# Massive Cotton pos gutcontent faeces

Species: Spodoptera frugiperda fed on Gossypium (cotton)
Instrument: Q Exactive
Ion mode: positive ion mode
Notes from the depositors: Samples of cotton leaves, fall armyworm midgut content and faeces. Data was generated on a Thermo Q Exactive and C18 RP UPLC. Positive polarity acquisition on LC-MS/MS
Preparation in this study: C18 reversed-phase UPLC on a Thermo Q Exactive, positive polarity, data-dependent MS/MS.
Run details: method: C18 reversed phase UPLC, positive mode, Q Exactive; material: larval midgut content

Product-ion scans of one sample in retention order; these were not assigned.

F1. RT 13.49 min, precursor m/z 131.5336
MZ = 79.000; 79.018; 88.005; 91.009; 97.010; 111.021; 115.964; 116.972
Intensity = 29; 4; 100; 4; 10; 7; 13; 4

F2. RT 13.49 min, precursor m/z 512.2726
MZ = 52.045; 72.987; 166.946; 194.941; 205.970; 212.951; 217.957; 219.984; 235.967; 258.983; 370.304; 375.889; 398.842; 410.494
Intensity = 4; 4; 14; 94; 8; 32; 100; 6; 17; 13; 5; 5; 5; 5

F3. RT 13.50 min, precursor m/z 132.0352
MZ = 79.000; 79.997; 88.005; 89.002; 97.010; 98.008; 100.014; 111.020; 112.018; 115.964; 116.972; 117.960
Intensity = 19; 16; 100; 65; 13; 6; 5; 12; 7; 13; 5; 8

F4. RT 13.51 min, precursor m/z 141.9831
MZ = 59.931; 100.957; 118.968; 141.983
Intensity = 15; 12; 100; 17

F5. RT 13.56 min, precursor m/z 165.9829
MZ = 84.012; 102.022; 115.964; 120.033; 120.081; 124.956; 125.038; 138.957; 142.967; 165.983
Intensity = 9; 23; 6; 3; 3; 5; 4; 3; 100; 19

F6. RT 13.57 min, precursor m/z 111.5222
MZ = 78.999; 79.997; 88.005; 89.003; 91.006; 97.010; 98.008
Intensity = 28; 16; 100; 57; 3; 10; 7

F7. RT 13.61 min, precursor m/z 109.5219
MZ = 77.999; 87.005
Intensity = 100; 76

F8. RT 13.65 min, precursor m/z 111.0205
MZ = 69.994; 77.999; 79.000; 88.005; 97.010
Intensity = 3; 3; 46; 100; 12

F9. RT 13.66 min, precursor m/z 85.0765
MZ = 58.066; 68.050; 69.923; 85.077
Intensity = 10; 22; 5; 100

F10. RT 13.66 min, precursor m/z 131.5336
MZ = 79.000; 88.005; 91.009; 97.010; 111.020; 115.964; 116.972
Intensity = 37; 100; 4; 11; 8; 17; 3

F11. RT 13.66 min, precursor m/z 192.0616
MZ = 72.045; 82.014; 86.993; 96.996; 100.025; 110.009; 118.984; 123.965; 128.020; 146.030; 146.980; 150.022; 151.035; 169.034
Intensity = 5; 7; 5; 9; 5; 36; 4; 9; 100; 12; 3; 3; 18; 4

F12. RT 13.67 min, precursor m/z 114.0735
MZ = 62.024; 71.030; 72.938; 73.047; 80.035; 81.996; 90.948; 91.001; 91.058; 94.046; 97.883; 100.007; 100.025
Intensity = 36; 100; 27; 16; 4; 37; 7; 37; 20; 5; 4; 5; 4

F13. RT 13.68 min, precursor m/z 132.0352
MZ = 69.994; 70.992; 71.026; 79.000; 79.018; 79.997; 88.005; 89.002; 91.009; 97.010; 98.008; 100.014; 111.021; 112.018; 115.964; 116.972; 117.960; 118.968
Intensity = 4; 3; 3; 32; 6; 24; 100; 97; 3; 15; 13; 11; 4; 7; 16; 5; 18; 3

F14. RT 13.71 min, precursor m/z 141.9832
MZ = 59.931; 100.957; 118.968; 141.984
Intensity = 13; 9; 100; 14

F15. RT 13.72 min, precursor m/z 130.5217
MZ = 64.050; 66.895; 67.936; 76.002; 77.999; 85.007; 87.005; 97.015; 108.023; 113.964; 117.860; 126.972
Intensity = 9; 7; 12; 33; 36; 100; 37; 28; 68; 11; 7; 74

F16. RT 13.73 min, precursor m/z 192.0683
MZ = 72.045; 78.985; 82.014; 96.996; 100.025; 110.009; 123.964; 128.019; 146.030; 150.021; 151.035; 169.034; 192.069
Intensity = 5; 3; 9; 7; 8; 34; 8; 100; 8; 4; 19; 4; 38

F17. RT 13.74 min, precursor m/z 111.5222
MZ = 79.000; 79.997; 88.005; 89.003; 97.010; 98.008
Intensity = 33; 15; 100; 63; 16; 6

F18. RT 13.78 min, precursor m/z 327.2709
MZ = 77.006; 95.016; 98.985; 117.037; 118.032; 140.954; 221.080; 224.269; 244.884; 262.895; 263.890; 309.261; 327.271
Intensity = 70; 96; 6; 6; 15; 6; 7; 5; 7; 16; 6; 6; 100

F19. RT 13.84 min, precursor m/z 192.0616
MZ = 68.983; 78.985; 82.014; 86.993; 96.996; 100.025; 110.009; 118.984; 123.964; 128.019; 146.030; 150.022; 151.035; 169.035
Intensity = 3; 3; 5; 4; 9; 6; 31; 4; 7; 100; 12; 3; 19; 4

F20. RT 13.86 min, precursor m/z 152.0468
MZ = 69.994; 79.000; 79.018; 88.005; 91.009; 97.010; 100.014; 111.021; 115.964; 133.975; 138.980
Intensity = 3; 23; 6; 100; 4; 13; 7; 64; 14; 9; 10

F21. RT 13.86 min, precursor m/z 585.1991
MZ = 496.175; 539.193; 549.081; 557.203; 585.198
Intensity = 4; 100; 3; 33; 71

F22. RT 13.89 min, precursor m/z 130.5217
MZ = 54.071; 67.936; 76.002; 77.999; 85.007; 85.946; 87.005; 88.011; 97.016; 108.023; 113.964; 126.972
Intensity = 12; 20; 60; 17; 97; 14; 42; 11; 14; 95; 19; 100

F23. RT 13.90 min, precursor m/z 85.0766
MZ = 58.029; 58.066; 66.932; 68.050; 85.077
Intensity = 8; 9; 4; 7; 100

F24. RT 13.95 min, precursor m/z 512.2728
MZ = 56.029; 164.135; 166.946; 167.955; 171.019; 176.930; 194.941; 212.951; 215.006; 215.985; 215.998; 217.957; 219.985; 235.967; 244.150; 258.983
Intensity = 4; 4; 12; 3; 3; 9; 92; 30; 4; 13; 5; 100; 8; 10; 3; 10

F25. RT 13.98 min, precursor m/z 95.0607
MZ = 62.025; 63.023; 67.055; 71.030; 72.029; 81.034; 83.038
Intensity = 4; 36; 4; 10; 100; 3; 5

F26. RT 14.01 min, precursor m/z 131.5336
MZ = 64.954; 79.000; 88.005; 91.009; 97.010; 111.021; 115.964; 116.972
Intensity = 3; 35; 100; 4; 5; 7; 9; 3

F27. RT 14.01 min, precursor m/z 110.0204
MZ = 72.938; 77.999; 87.005
Intensity = 3; 100; 65

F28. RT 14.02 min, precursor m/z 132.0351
MZ = 79.000; 79.997; 88.005; 89.003; 91.009; 97.010; 98.008; 100.014; 111.021; 112.018; 115.964; 116.972; 117.960
Intensity = 24; 12; 100; 64; 5; 10; 10; 5; 7; 6; 17; 5; 11

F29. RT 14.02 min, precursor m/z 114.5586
MZ = 62.025; 71.030; 73.048; 81.996; 82.995; 91.001; 91.058; 92.000; 94.046
Intensity = 38; 100; 5; 7; 16; 12; 6; 9; 4

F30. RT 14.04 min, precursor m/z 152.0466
MZ = 69.994; 78.999; 79.018; 88.005; 91.009; 97.010; 100.014; 111.021; 115.964; 133.975; 138.980
Intensity = 4; 20; 5; 100; 3; 13; 7; 62; 12; 9; 9

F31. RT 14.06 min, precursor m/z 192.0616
MZ = 72.045; 78.985; 82.014; 86.993; 96.996; 100.025; 110.009; 118.984; 123.965; 128.019; 146.030; 150.022; 151.035; 169.035
Intensity = 5; 5; 8; 3; 9; 7; 31; 4; 7; 100; 12; 6; 17; 6

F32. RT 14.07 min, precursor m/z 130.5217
MZ = 57.071; 67.006; 67.936; 76.002; 77.999; 85.007; 87.005; 88.010; 97.015; 98.129; 107.123; 108.023; 113.964; 117.001; 126.972
Intensity = 10; 9; 13; 25; 31; 100; 42; 11; 14; 9; 10; 56; 16; 9; 83

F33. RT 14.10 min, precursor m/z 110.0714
MZ = 72.938; 77.999; 87.005; 110.072
Intensity = 3; 100; 85; 4

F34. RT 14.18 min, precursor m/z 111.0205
MZ = 56.966; 67.935; 77.999; 79.000; 87.005; 88.005; 97.010
Intensity = 4; 3; 5; 46; 5; 100; 8

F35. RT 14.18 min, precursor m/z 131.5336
MZ = 57.922; 57.924; 69.994; 79.000; 79.018; 88.005; 97.010; 100.014; 111.021; 115.964; 116.911; 116.972
Intensity = 3; 3; 4; 29; 6; 100; 7; 4; 8; 18; 4; 5

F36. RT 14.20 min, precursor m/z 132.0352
MZ = 79.000; 79.997; 88.005; 89.002; 91.009; 97.010; 98.008; 111.021; 112.018; 115.964; 116.972; 117.960
Intensity = 17; 15; 100; 66; 4; 10; 10; 8; 4; 14; 4; 7

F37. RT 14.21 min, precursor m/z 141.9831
MZ = 59.931; 64.054; 100.957; 115.869; 118.968; 141.983
Intensity = 10; 3; 10; 4; 100; 16

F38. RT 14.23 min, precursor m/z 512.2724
MZ = 75.980; 112.014; 129.853; 166.946; 176.931; 184.955; 194.941; 212.951; 215.816; 217.956; 219.985; 220.132; 235.967; 248.016; 258.984; 277.256; 284.763; 415.195; 447.654
Intensity = 5; 5; 5; 12; 7; 5; 84; 29; 5; 100; 7; 6; 16; 5; 11; 5; 5; 6; 5

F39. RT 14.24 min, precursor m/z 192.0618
MZ = 68.983; 72.045; 78.985; 82.014; 86.993; 96.996; 100.025; 110.009; 118.984; 123.965; 128.020; 146.030; 150.022; 151.035; 168.998; 169.035
Intensity = 5; 8; 4; 9; 5; 11; 10; 33; 5; 7; 100; 11; 5; 20; 4; 4

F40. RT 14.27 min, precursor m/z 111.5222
MZ = 78.999; 79.997; 88.005; 89.002; 91.006; 97.010; 98.008; 100.014
Intensity = 33; 20; 100; 73; 3; 10; 7; 3

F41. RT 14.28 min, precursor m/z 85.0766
MZ = 58.066; 68.050; 85.077
Intensity = 13; 8; 100

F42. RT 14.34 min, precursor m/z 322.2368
MZ = 123.081; 175.803; 179.143; 180.146; 191.095; 192.199; 266.183; 299.061; 304.234
Intensity = 59; 24; 57; 77; 24; 26; 46; 100; 30

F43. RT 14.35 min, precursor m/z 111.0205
MZ = 78.000; 79.000; 88.005; 96.926; 97.010
Intensity = 5; 42; 100; 3; 14

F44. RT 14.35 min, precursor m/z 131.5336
MZ = 79.000; 88.005; 91.009; 97.010; 111.021; 115.964
Intensity = 32; 100; 3; 9; 5; 17

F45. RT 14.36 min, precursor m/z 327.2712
MZ = 54.018; 55.055; 77.006; 81.070; 95.016; 98.984; 115.897; 118.032; 153.048; 165.968; 188.096; 231.828; 261.896; 262.895; 273.330; 287.174; 288.994; 297.842; 309.260; 327.271
Intensity = 3; 4; 59; 4; 84; 5; 5; 16; 4; 4; 4; 4; 6; 7; 4; 4; 4; 6; 6; 100

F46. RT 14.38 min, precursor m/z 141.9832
MZ = 59.931; 100.957; 104.125; 118.968; 126.930; 140.056; 141.983
Intensity = 10; 11; 3; 100; 3; 3; 16

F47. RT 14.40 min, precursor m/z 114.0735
MZ = 62.024; 71.030; 72.938; 73.047; 81.996; 90.948; 91.001; 91.058; 94.046
Intensity = 35; 100; 12; 19; 36; 4; 37; 19; 8

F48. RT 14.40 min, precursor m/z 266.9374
MZ = 185.128; 194.134; 202.895; 203.139; 212.144; 220.906; 226.155
Intensity = 32; 100; 7; 92; 12; 10; 11

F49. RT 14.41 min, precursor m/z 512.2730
MZ = 134.057; 166.946; 177.196; 194.941; 205.969; 212.951; 215.985; 217.957; 219.986; 234.001; 235.967; 258.983; 491.081
Intensity = 3; 11; 4; 100; 4; 30; 11; 83; 6; 4; 16; 14; 4

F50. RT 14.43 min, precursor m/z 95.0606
MZ = 63.023; 67.055; 71.030; 72.029; 81.034; 83.038; 84.012; 95.061
Intensity = 36; 3; 11; 100; 4; 6; 3; 4

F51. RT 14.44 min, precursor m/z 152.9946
MZ = 70.992; 79.997; 88.005; 89.002; 91.009; 92.007; 98.008; 100.014; 101.012; 111.021; 111.969; 112.018; 117.960; 135.970; 140.976
Intensity = 3; 22; 14; 100; 7; 3; 14; 16; 7; 7; 7; 63; 13; 8; 9

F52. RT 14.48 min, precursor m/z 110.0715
MZ = 68.994; 77.999; 87.005
Intensity = 3; 100; 67

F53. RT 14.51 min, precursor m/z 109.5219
MZ = 68.994; 77.999; 87.005
Intensity = 4; 100; 72

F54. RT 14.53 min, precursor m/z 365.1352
MZ = 52.992; 78.975; 130.019; 263.247; 312.735; 347.258; 365.136
Intensity = 3; 3; 4; 4; 4; 20; 100

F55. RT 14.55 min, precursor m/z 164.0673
MZ = 82.014; 100.025; 113.964; 118.035; 123.040; 140.972; 141.051; 146.064
Intensity = 47; 100; 4; 27; 25; 4; 10; 6

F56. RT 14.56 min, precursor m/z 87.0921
MZ = 51.533; 53.511; 53.736; 59.152; 70.066; 87.092
Intensity = 2; 2; 2; 2; 55; 100

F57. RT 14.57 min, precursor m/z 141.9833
MZ = 59.931; 88.009; 100.957; 118.968; 141.983
Intensity = 13; 3; 14; 100; 12

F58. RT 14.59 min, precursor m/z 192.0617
MZ = 72.045; 78.985; 82.014; 86.993; 96.996; 100.025; 110.009; 118.984; 123.965; 128.019; 141.959; 146.030; 146.981; 150.022; 151.035; 168.999; 169.035
Intensity = 11; 5; 8; 5; 20; 7; 31; 6; 9; 100; 4; 12; 4; 8; 20; 5; 7

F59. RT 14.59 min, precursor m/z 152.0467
MZ = 69.994; 79.000; 79.018; 88.005; 91.009; 97.010; 100.014; 111.021; 115.964; 133.975; 138.980
Intensity = 4; 24; 4; 100; 3; 15; 8; 68; 15; 9; 10

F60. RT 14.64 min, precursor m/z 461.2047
MZ = 156.991; 159.006; 177.016; 213.053; 228.041; 241.048; 242.056; 243.063; 253.048; 254.056; 255.064; 256.072; 267.064; 269.079; 281.079; 295.095; 310.118; 323.126; 336.134; 350.150; 363.156; 419.220
Intensity = 14; 17; 22; 12; 12; 20; 21; 11; 11; 10; 30; 12; 13; 18; 10; 16; 10; 11; 10; 13; 10; 100

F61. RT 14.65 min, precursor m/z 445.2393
MZ = 316.194; 333.210; 334.205; 342.210; 360.221; 383.237; 384.222; 401.247; 445.245
Intensity = 3; 4; 6; 94; 29; 8; 30; 19; 100

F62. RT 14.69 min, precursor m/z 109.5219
MZ = 74.998; 77.002; 77.999; 87.005; 89.009
Intensity = 3; 4; 81; 100; 3

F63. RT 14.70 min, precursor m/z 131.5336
MZ = 79.000; 88.005; 97.010; 100.014; 111.020; 115.964; 116.972
Intensity = 23; 100; 13; 5; 7; 11; 3
